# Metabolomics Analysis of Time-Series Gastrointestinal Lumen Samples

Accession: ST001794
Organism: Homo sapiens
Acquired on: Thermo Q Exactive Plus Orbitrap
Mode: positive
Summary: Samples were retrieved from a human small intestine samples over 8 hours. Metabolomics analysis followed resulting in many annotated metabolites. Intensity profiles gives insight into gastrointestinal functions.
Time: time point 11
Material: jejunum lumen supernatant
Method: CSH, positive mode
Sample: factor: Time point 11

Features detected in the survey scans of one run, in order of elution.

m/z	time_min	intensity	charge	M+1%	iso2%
284.2960	2.94	2.8e5	-	-	-
131.1629	2.95	3.5e5	-	-	-
352.8990	2.95	1.3e5	-	-	-
237.0776	2.95	1.2e5	-	-	-
214.1508	2.96	3.4e5	-	-	-
367.2833	2.97	7.7e5	1	22	-
430.9152	2.98	2.0e5	-	-	-
456.3489	2.98	1.6e5	-	-	-
424.8983	2.98	1.5e5	-	-	-
198.1965	2.98	1.3e5	-	-	-
294.9401	2.98	1.2e5	-	-	-
226.9523	2.98	7.9e5	-	-	-
214.0296	2.98	2.7e5	-	-	-
220.9352	2.98	2.6e5	-	-	-
356.9107	2.98	2.3e5	-	-	-
198.1777	2.98	2.2e5	-	-	-
404.3175	2.98	1.3e5	-	-	-
288.9232	2.99	5.4e5	-	-	-
198.1774	2.99	2.5e5	-	-	-
362.9276	3.00	2.0e5	-	-	-
213.2285	3.00	1.4e5	-	-	-
721.4308	3.00	1.4e5	1	50	-
214.9576	3.00	1.3e5	-	-	-
139.1235	3.01	6.0e5	-	-	-
546.4026	3.01	5.1e5	1	25	-
523.3262	3.01	2.6e5	1	38	-
588.4492	3.01	1.4e5	-	-	-
218.9207	3.01	1.1e5	-	-	-
518.3707	3.02	4.6e5	1	32	-
196.1810	3.02	1.7e5	-	-	-
774.5963	3.02	1.2e5	-	-	-
225.2101	3.02	1.4e5	-	-	-
420.8867	3.02	1.3e5	-	-	-
216.9236	3.03	2.8e5	-	-	-
236.1630	3.03	1.6e5	-	-	-
730.5702	3.03	1.6e5	-	-	-
214.0679	3.03	1.5e5	-	-	-
444.3814	3.04	4.6e5	-	-	-
424.2838	3.04	3.4e5	-	-	-
459.4174	3.05	6.5e5	-	-	-
193.1595	3.05	4.6e5	1	9	-
209.1547	3.05	3.6e5	-	-	-
266.1736	3.05	3.5e5	-	-	-
211.1704	3.05	3.0e5	-	-	-
175.1489	3.05	2.9e5	-	-	-
686.5439	3.05	2.9e5	-	-	-
208.1707	3.05	2.7e5	-	-	-
565.2299	3.05	2.7e5	-	-	-
417.3702	3.05	2.7e5	-	-	-
181.1594	3.05	2.5e5	-	-	-
163.1487	3.05	2.3e5	-	-	-
191.1436	3.05	2.3e5	-	-	-
221.1757	3.05	2.1e5	-	-	-
227.2126	3.05	2.1e5	-	-	-
173.1333	3.05	1.9e5	-	-	-
388.3954	3.05	1.9e5	-	-	-
445.4018	3.05	1.6e5	-	-	-
359.3285	3.05	1.4e5	-	-	-
220.1684	3.05	1.3e5	-	-	-
140.0686	3.05	4.1e5	-	-	-
455.3356	3.05	2.8e5	-	-	-
328.3223	3.05	2.8e5	-	-	-
507.3333	3.05	1.6e5	-	-	-
236.1686	3.06	5.0e5	-	-	-
713.6120	3.07	8.4e5	-	-	-
253.2537	3.07	8.1e5	-	-	-
369.3529	3.07	6.0e5	1	31	-
740.5491	3.07	5.1e5	-	-	-
383.2571	3.07	4.5e5	1	22	-
773.5484	3.07	4.1e5	1	34	-
497.2416	3.07	3.5e5	1	28	-
642.5176	3.07	3.2e5	1	27	-
429.2541	3.07	3.1e5	1	35	-
271.2642	3.07	2.9e5	-	-	-
855.5797	3.07	2.4e5	1	53	-
784.6874	3.07	2.4e5	1	42	-
1085.8415	3.07	2.1e5	1	64	-
214.1131	3.07	1.6e5	-	-	-
798.7030	3.07	1.5e5	-	-	-
294.2440	3.07	1.2e5	-	-	-
158.0353	3.07	1.2e5	-	-	-
552.4048	3.08	6.3e5	1	35	-
598.4910	3.08	4.1e5	-	-	-
741.6458	3.08	3.7e5	-	-	-
511.2849	3.08	3.0e5	-	-	-
496.3415	3.08	1.9e5	1	20	-
336.2522	3.08	1.5e5	-	-	-
534.3608	3.08	1.2e5	-	-	-
135.1021	3.09	5.6e5	-	-	-
332.2959	3.09	2.9e5	-	-	-
167.1549	3.09	1.8e5	-	-	-
196.1599	3.09	1.5e5	-	-	-
430.3333	3.09	7.8e5	1	22	-
554.4649	3.09	4.0e5	1	36	-
343.3332	3.09	2.6e5	1	15	-
214.1095	3.09	2.4e5	-	-	-
475.3916	3.09	1.9e5	-	-	-
341.3177	3.09	1.6e5	-	-	-
301.1956	3.09	1.3e5	-	-	-
180.1602	3.10	1.4e5	-	-	-
533.2820	3.11	5.5e5	1	37	-
451.3045	3.11	3.2e5	1	35	-
474.3808	3.11	2.3e5	-	-	-
510.4384	3.12	4.6e5	1	27	-
278.8944	3.12	1.9e5	-	-	-
446.3493	3.12	2.6e5	-	-	-
352.8991	3.12	1.8e5	-	-	-
509.3845	3.12	1.7e5	-	-	-
466.4120	3.13	3.1e5	1	33	-
188.0551	3.13	2.2e5	-	-	-
220.9352	3.14	2.5e5	-	-	-
395.2784	3.14	1.7e5	-	-	-
214.0640	3.14	1.3e5	-	-	-
422.3858	3.15	2.6e5	1	26	-
430.9153	3.15	2.3e5	-	-	-
356.9108	3.15	2.3e5	-	-	-
225.2101	3.15	1.4e5	-	-	-
449.3393	3.15	1.2e5	-	-	-
424.8984	3.15	1.2e5	-	-	-
288.9232	3.15	5.0e5	-	-	-
216.9236	3.15	3.4e5	-	-	-
420.8866	3.15	1.6e5	-	-	-
346.8822	3.15	1.3e5	-	-	-
362.9278	3.16	2.8e5	-	-	-
429.2418	3.16	1.8e5	-	-	-
158.9647	3.16	1.6e5	-	-	-
294.9401	3.16	1.5e5	-	-	-
187.0624	3.17	2.2e5	-	-	-
385.2363	3.17	1.5e5	-	-	-
378.3595	3.17	1.2e5	-	-	-
214.0319	3.18	5.4e5	-	-	-
356.2809	3.18	3.7e5	-	-	-
249.1858	3.18	2.8e5	-	-	-
196.1810	3.18	1.8e5	-	-	-
225.1969	3.18	1.3e5	-	-	-
519.3730	3.18	7.2e5	1	33	-
363.2543	3.18	4.3e5	-	-	-
557.2694	3.18	4.1e5	1	24	-
140.0687	3.19	7.6e5	-	-	-
561.4201	3.19	4.9e5	-	-	-
575.4359	3.19	4.0e5	-	-	-
496.2970	3.19	1.9e5	-	-	-
236.1685	3.20	7.3e5	-	-	-
443.3499	3.20	3.7e5	-	-	-
340.3949	3.20	3.6e5	-	-	-
844.5992	3.20	3.0e5	-	-	-
506.2720	3.20	2.8e5	-	-	-
241.1745	3.20	2.5e5	-	-	-
396.3485	3.21	7.5e5	1	28	-
1225.8900	3.21	7.3e5	1	81	43
265.2536	3.21	5.1e5	-	-	-
483.2651	3.21	4.1e5	1	32	-
551.2524	3.21	4.0e5	1	22	-
460.3457	3.21	3.7e5	-	-	-
465.3016	3.21	3.4e5	-	-	-
142.9968	3.21	3.1e5	-	-	-
350.2554	3.21	3.0e5	-	-	-
608.4179	3.21	2.6e5	-	-	-
1646.1748	3.21	2.5e5	1	105	-
336.2523	3.21	2.2e5	-	-	-
840.6413	3.22	4.6e5	1	59	-
472.4016	3.22	3.4e5	-	-	-
142.0044	3.22	3.4e5	-	-	-
298.2753	3.22	2.1e5	-	-	-
180.1025	3.22	2.0e5	-	-	-
214.1444	3.23	3.6e5	-	-	-
619.2406	3.23	1.6e5	-	-	-
210.0591	3.23	1.6e5	-	-	-
214.0345	3.24	5.9e5	-	-	-
693.2450	3.24	1.2e5	-	-	-
288.9232	3.24	4.5e5	-	-	-
811.5729	3.24	3.7e5	1	54	-
429.2418	3.25	4.5e5	-	-	-
362.9277	3.25	3.2e5	-	-	-
430.9152	3.25	2.8e5	-	-	-
220.9352	3.25	2.0e5	-	-	-
294.9402	3.25	1.5e5	-	-	-
297.2915	3.25	1.2e5	-	-	-
214.0748	3.26	4.1e5	-	-	-
343.3333	3.26	2.3e5	-	-	-
196.1801	3.26	1.6e5	-	-	-
336.2909	3.27	5.0e5	-	-	-
450.3595	3.27	2.4e5	-	-	-
359.3282	3.27	1.3e5	-	-	-
310.3116	3.27	5.4e5	1	21	-
332.2935	3.27	2.4e5	-	-	-
453.3201	3.27	2.3e5	-	-	-
512.4114	3.27	1.8e5	-	-	-
526.4276	3.27	1.6e5	-	-	-
725.5338	3.27	1.5e5	-	-	-
281.2681	3.27	1.5e5	-	-	-
159.0272	3.27	1.2e5	-	-	-
425.3065	3.28	7.8e5	1	30	-
607.3602	3.28	2.3e5	-	-	-
198.1787	3.28	1.8e5	-	-	-
298.2753	3.28	1.7e5	-	-	-
196.1598	3.28	1.6e5	-	-	-
580.4232	3.28	1.5e5	-	-	-
297.2630	3.28	1.5e5	-	-	-
447.2886	3.28	1.5e5	-	-	-
346.3119	3.28	1.5e5	-	-	-
214.9568	3.28	1.4e5	-	-	-
570.4020	3.28	1.4e5	-	-	-
228.1969	3.28	1.3e5	-	-	-
396.2340	3.28	1.2e5	-	-	-
304.2623	3.29	6.2e5	1	18	-
631.4674	3.29	4.8e5	1	41	-
362.2380	3.29	4.6e5	1	27	-
609.4853	3.29	4.4e5	-	-	-
603.4685	3.29	3.8e5	1	39	-
321.2114	3.29	3.5e5	-	-	-
339.2222	3.29	3.1e5	-	-	-
390.2807	3.29	2.4e5	-	-	-
582.3786	3.29	2.3e5	1	24	-
318.2417	3.29	1.9e5	-	-	-
218.1522	3.29	1.8e5	-	-	-
125.9867	3.29	1.6e5	-	-	-
353.2676	3.29	1.6e5	-	-	-
655.4890	3.29	1.4e5	-	-	-
152.9477	3.29	1.2e5	-	-	-
220.1682	3.29	1.2e5	-	-	-
357.3376	3.30	6.7e5	1	25	-
279.3057	3.30	4.6e5	-	-	-
389.1991	3.30	4.3e5	1	22	-
395.2159	3.30	4.3e5	-	-	-
320.2573	3.30	4.2e5	1	25	-
210.1108	3.30	3.9e5	-	-	-
336.2520	3.30	2.8e5	1	32	-
393.2374	3.30	2.1e5	-	-	-
401.3754	3.30	1.8e5	-	-	-
367.2832	3.30	1.8e5	-	-	-
196.0954	3.30	1.7e5	-	-	-
339.3271	3.30	1.4e5	-	-	-
318.3016	3.30	1.3e5	-	-	-
394.2947	3.30	1.2e5	-	-	-
402.3956	3.31	7.1e5	1	25	-
280.2646	3.31	6.7e5	-	-	-
489.3146	3.31	6.3e5	-	-	-
282.2803	3.31	4.1e5	1	20	-
457.1868	3.31	3.0e5	-	-	-
538.4255	3.31	2.3e5	-	-	-
506.3419	3.31	2.0e5	-	-	-
391.3158	3.31	1.9e5	-	-	-
167.0347	3.31	1.7e5	-	-	-
121.0289	3.31	1.7e5	-	-	-
372.3210	3.31	1.5e5	-	-	-
494.3622	3.31	1.2e5	-	-	-
693.4382	3.31	1.2e5	-	-	-
449.2867	3.31	6.5e5	-	-	-
214.1503	3.31	5.3e5	-	-	-
142.0043	3.31	3.4e5	-	-	-
576.4198	3.31	3.2e5	-	-	-
158.9647	3.31	3.1e5	-	-	-
295.3006	3.31	1.8e5	-	-	-
294.2440	3.31	1.6e5	-	-	-
525.1745	3.31	1.5e5	-	-	-
534.3731	3.32	4.6e5	-	-	-
216.9236	3.32	3.7e5	-	-	-
298.3116	3.32	2.1e5	-	-	-
312.3273	3.32	1.5e5	-	-	-
164.9307	3.32	1.3e5	-	-	-
214.0317	3.33	6.2e5	-	-	-
343.3332	3.33	2.2e5	-	-	-
596.4181	3.34	3.5e5	1	30	-
459.4171	3.36	2.0e5	-	-	-
278.8944	3.36	1.9e5	-	-	-
363.2907	3.37	3.9e5	1	24	-
628.1978	3.37	3.7e5	1	50	31
336.3273	3.37	3.4e5	-	-	-
135.1021	3.37	6.4e5	-	-	-
214.0713	3.37	2.8e5	-	-	-
196.1807	3.38	1.7e5	-	-	-
213.2290	3.38	1.6e5	-	-	-
214.9574	3.38	1.4e5	-	-	-
310.3117	3.39	2.7e5	-	-	-
218.9206	3.39	1.7e5	-	-	-
139.1235	3.40	6.3e5	-	-	-
197.1681	3.40	1.2e5	-	-	-
472.9039	3.40	1.2e5	-	-	-
214.0364	3.41	4.1e5	-	-	-
135.1021	3.43	6.2e5	-	-	-
225.2101	3.43	1.3e5	-	-	-
350.3068	3.43	1.2e5	-	-	-
779.5639	3.43	4.4e5	1	54	-
466.8872	3.43	1.3e5	-	-	-
288.9232	3.44	5.3e5	-	-	-
925.5244	3.44	3.6e5	1	41	-
196.1804	3.44	1.8e5	-	-	-
947.5066	3.44	1.6e5	-	-	-
969.4882	3.44	1.3e5	-	-	-
907.5132	3.44	1.2e5	-	-	-
701.6221	3.45	3.4e5	1	49	-
220.9352	3.45	2.1e5	-	-	-
458.4222	3.45	1.4e5	-	-	-
214.0349	3.46	6.2e5	1	13	-
214.1130	3.46	1.7e5	-	-	-
459.4175	3.46	1.7e5	-	-	-
352.8989	3.47	2.1e5	-	-	-
568.4297	3.48	2.0e5	-	-	-
424.8983	3.48	1.4e5	-	-	-
151.0971	3.49	2.4e5	-	-	-
198.1968	3.49	1.6e5	-	-	-
454.2948	3.49	2.8e5	-	-	-
196.1808	3.49	2.0e5	-	-	-
471.2263	3.49	1.4e5	-	-	-
304.1805	3.49	1.3e5	-	-	-
481.2556	3.50	6.6e5	-	-	-
637.3715	3.50	6.4e5	1	18	-
261.1496	3.50	6.1e5	-	-	-
123.0992	3.50	3.4e5	-	-	-
191.0710	3.50	2.6e5	-	-	-
549.2432	3.50	2.6e5	-	-	-
209.0815	3.50	2.4e5	-	-	-
200.8832	3.50	2.3e5	-	-	-
123.1018	3.50	2.1e5	-	-	-
615.3889	3.51	4.8e5	-	-	-
819.5201	3.51	4.1e5	-	-	-
783.5765	3.53	4.0e5	1	41	-
388.3436	3.54	6.1e5	1	28	-
458.4222	3.54	4.2e5	-	-	-
472.4378	3.54	3.3e5	-	-	-
214.1062	3.55	4.7e5	-	-	-
405.3856	3.56	5.9e5	1	28	-
461.4482	3.56	5.2e5	1	32	-
447.4326	3.56	5.2e5	1	34	-
760.4923	3.56	3.3e5	1	50	-
658.4447	3.56	2.8e5	1	37	-
782.4741	3.56	2.6e5	1	56	-
441.3355	3.56	2.0e5	-	-	-
304.2644	3.56	1.5e5	-	-	-
337.2750	3.56	1.3e5	-	-	-
395.3147	3.57	2.2e5	-	-	-
135.1021	3.58	6.9e5	-	-	-
580.4361	3.58	2.6e5	1	18	-
420.8866	3.58	1.9e5	-	-	-
210.0592	3.58	1.4e5	-	-	-
490.4273	3.59	2.4e5	1	43	-
214.0644	3.59	2.2e5	-	-	-
218.9206	3.59	1.4e5	-	-	-
197.1682	3.59	1.2e5	-	-	-
252.0467	3.60	1.4e5	-	-	-
214.1502	3.62	5.2e5	-	-	-
214.0679	3.63	1.7e5	-	-	-
538.3891	3.65	2.2e5	1	21	-
466.8868	3.65	1.4e5	-	-	-
198.1775	3.65	3.0e5	-	-	-
472.9038	3.65	1.6e5	-	-	-
424.8984	3.65	1.4e5	-	-	-
488.8744	3.65	1.4e5	-	-	-
449.3250	3.65	1.3e5	-	-	-
196.1620	3.65	1.3e5	-	-	-
346.8822	3.66	1.6e5	-	-	-
755.5632	3.66	1.2e5	-	-	-
540.8915	3.67	1.4e5	-	-	-
362.9277	3.68	3.6e5	-	-	-
430.9154	3.68	3.3e5	-	-	-
356.9107	3.68	2.1e5	-	-	-
955.5944	3.68	1.4e5	-	-	-
139.1235	3.69	6.3e5	-	-	-
430.4270	3.69	5.2e5	1	32	-
407.3513	3.69	4.3e5	1	39	-
352.8990	3.69	2.2e5	-	-	-
987.6938	3.69	2.1e5	-	-	-
225.2102	3.69	1.7e5	-	-	-
142.1596	3.69	1.5e5	-	-	-
398.8991	3.69	1.2e5	-	-	-
142.0043	3.69	3.3e5	-	-	-
200.1927	3.69	1.6e5	-	-	-
180.1602	3.70	1.5e5	-	-	-
786.5331	3.70	1.3e5	1	54	-
781.5791	3.71	8.3e5	1	50	18
312.3273	3.72	4.3e5	1	27	-
808.5165	3.72	1.5e5	-	-	-
624.4497	3.72	2.5e5	-	-	-
214.1505	3.74	5.8e5	1	9	-
214.0680	3.74	1.7e5	-	-	-
489.3146	3.75	3.8e5	1	37	-
534.3729	3.75	3.7e5	1	14	-
576.4200	3.75	3.7e5	1	46	-
320.2574	3.75	3.2e5	1	13	-
590.4359	3.75	2.3e5	1	48	-
336.2523	3.75	2.1e5	-	-	-
481.2862	3.75	1.9e5	-	-	-
396.3960	3.75	1.9e5	-	-	-
294.2440	3.75	1.4e5	-	-	-
532.3935	3.75	1.3e5	-	-	-
527.1902	3.75	1.2e5	-	-	-
394.2946	3.75	1.2e5	-	-	-
677.4627	3.75	1.1e5	-	-	-
697.6611	3.75	8.1e5	1	54	-
236.1686	3.75	6.5e5	-	-	-
382.3806	3.75	6.1e5	1	24	-
216.9236	3.75	4.3e5	-	-	-
140.0688	3.75	3.9e5	-	-	-
376.2990	3.75	1.9e5	-	-	-
210.1109	3.75	1.5e5	-	-	-
391.2561	3.75	1.4e5	-	-	-
459.2024	3.75	1.3e5	-	-	-
297.2629	3.75	1.3e5	-	-	-
281.2681	3.75	1.1e5	-	-	-
